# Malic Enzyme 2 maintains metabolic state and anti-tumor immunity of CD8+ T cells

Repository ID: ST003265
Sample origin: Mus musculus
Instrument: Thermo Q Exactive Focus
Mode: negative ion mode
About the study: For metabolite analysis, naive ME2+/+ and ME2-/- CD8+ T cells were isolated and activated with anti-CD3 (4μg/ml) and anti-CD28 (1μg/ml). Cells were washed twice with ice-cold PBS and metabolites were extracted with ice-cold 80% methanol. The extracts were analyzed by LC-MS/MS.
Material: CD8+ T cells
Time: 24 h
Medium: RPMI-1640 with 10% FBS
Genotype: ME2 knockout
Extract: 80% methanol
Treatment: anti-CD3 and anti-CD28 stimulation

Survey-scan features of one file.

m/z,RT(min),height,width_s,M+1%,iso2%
105.046,25.12,1.4e5,8,-,-
199.171,25.13,1.5e6,6,-,-
109.041,25.13,6.7e5,6,-,-
227.005,25.13,3.8e5,40,-,-
392.852,25.13,2.7e5,17,31,-
132.057,25.13,2.3e5,5,-,-
156.002,25.13,2.1e5,44,-,-
122.036,25.13,2.1e5,6,-,-
136.052,25.13,2.1e5,6,-,-
121.041,25.13,2.0e5,7,-,-
124.052,25.13,1.7e5,6,-,-
120.057,25.13,1.6e5,6,-,-
315.928,25.13,1.6e5,17,-,-
118.041,25.13,1.5e5,7,-,-
145.052,25.13,1.5e5,4,-,-
155.947,25.15,9.6e5,43,-,-
167.984,25.15,3.2e5,42,-,-
177.017,25.15,2.9e5,70,-,-
314.026,25.15,1.5e5,6,-,-
174.962,25.16,4.3e5,29,-,-
136.937,25.16,1.6e5,20,-,-
174.955,25.18,1.6e6,7,-,-
250.145,25.18,4.7e5,24,-,-
314.928,25.18,4.5e5,29,-,-
95.980,25.19,1.2e6,21,-,-
94.979,25.24,2.7e5,14,-,-
178.984,25.25,1.3e6,9,-,-
106.041,25.27,1.3e6,8,-,-
223.020,25.29,1.4e5,10,-,-
114.936,25.30,1.3e6,6,-,-
391.289,25.30,1.5e5,17,-,-
179.038,25.32,1.4e6,24,-,-
109.041,25.33,4.7e5,5,-,-
248.987,25.33,2.0e5,37,-,-
121.030,25.35,8.5e5,23,-,-
120.020,25.35,5.1e5,17,-,-
118.993,25.35,2.0e5,10,-,-
89.025,25.36,1.9e6,27,-,-
148.973,25.36,1.6e5,34,-,-
121.021,25.38,1.4e5,10,-,-
257.016,25.38,1.4e5,40,-,-
114.936,25.41,1.5e6,6,-,-
172.963,25.41,1.5e5,6,-,-
269.213,25.44,3.0e5,12,-,-
235.122,25.44,1.6e5,28,-,-
225.186,25.44,1.4e5,15,-,-
73.030,25.45,8.5e5,49,-,-
213.186,25.45,3.3e5,30,-,-
425.124,25.45,2.2e5,11,-,-
204.971,25.45,1.7e5,21,-,-
255.961,25.45,1.7e5,40,-,-
277.145,25.45,1.5e5,9,-,-
299.202,25.45,1.4e5,12,-,-
283.269,25.47,3.5e5,6,-,-
293.213,25.47,2.3e5,7,-,-
221.155,25.47,1.6e5,15,-,-
82.954,25.47,1.5e5,35,-,-
180.042,25.47,1.4e5,47,-,-
106.041,25.48,1.9e6,6,-,-
91.030,25.48,2.4e5,15,-,-
122.036,25.48,1.7e5,16,-,-
295.228,25.48,1.5e5,18,-,-
171.067,25.48,1.5e5,9,-,-
265.148,25.50,2.2e6,12,14,5
126.905,25.50,2.7e5,7,-,-
305.180,25.50,1.4e5,11,-,-
469.091,25.50,1.4e5,12,-,-
321.221,25.51,1.1e6,13,18,-
297.244,25.51,5.8e5,13,24,-
299.260,25.53,4.8e5,14,18,-
301.218,25.53,2.4e5,15,-,-
255.223,25.53,2.0e5,10,-,-
349.243,25.53,1.5e5,15,-,-
123.902,25.53,1.4e5,31,-,-
114.936,25.54,1.8e6,12,-,-
253.218,25.54,1.0e6,12,-,-
174.956,25.54,9.6e5,9,-,-
309.175,25.54,9.0e5,14,-,-
297.154,25.54,7.0e5,14,-,-
379.253,25.54,4.5e5,15,-,-
146.966,25.54,2.7e5,18,-,-
228.932,25.54,1.6e5,6,-,-
173.958,25.56,1.6e6,5,-,-
340.204,25.56,9.6e5,13,-,-
473.284,25.56,6.4e5,12,37,-
275.169,25.56,4.3e5,13,-,-
365.268,25.56,4.0e5,11,25,-
311.296,25.56,2.9e5,18,-,-
270.252,25.56,2.8e5,11,-,-
398.125,25.56,1.7e5,34,-,-
246.982,25.56,1.4e5,4,-,-
279.140,25.56,1.4e5,11,-,-
381.232,25.57,4.4e5,12,35,-
198.966,25.57,1.5e5,22,-,-
397.227,25.59,4.6e5,14,-,-
78.967,25.59,2.7e5,44,-,-
425.259,25.59,2.2e5,14,-,-
336.910,25.59,1.6e5,22,-,-
293.180,25.60,1.9e6,9,18,4
269.249,25.60,1.2e6,12,-,-
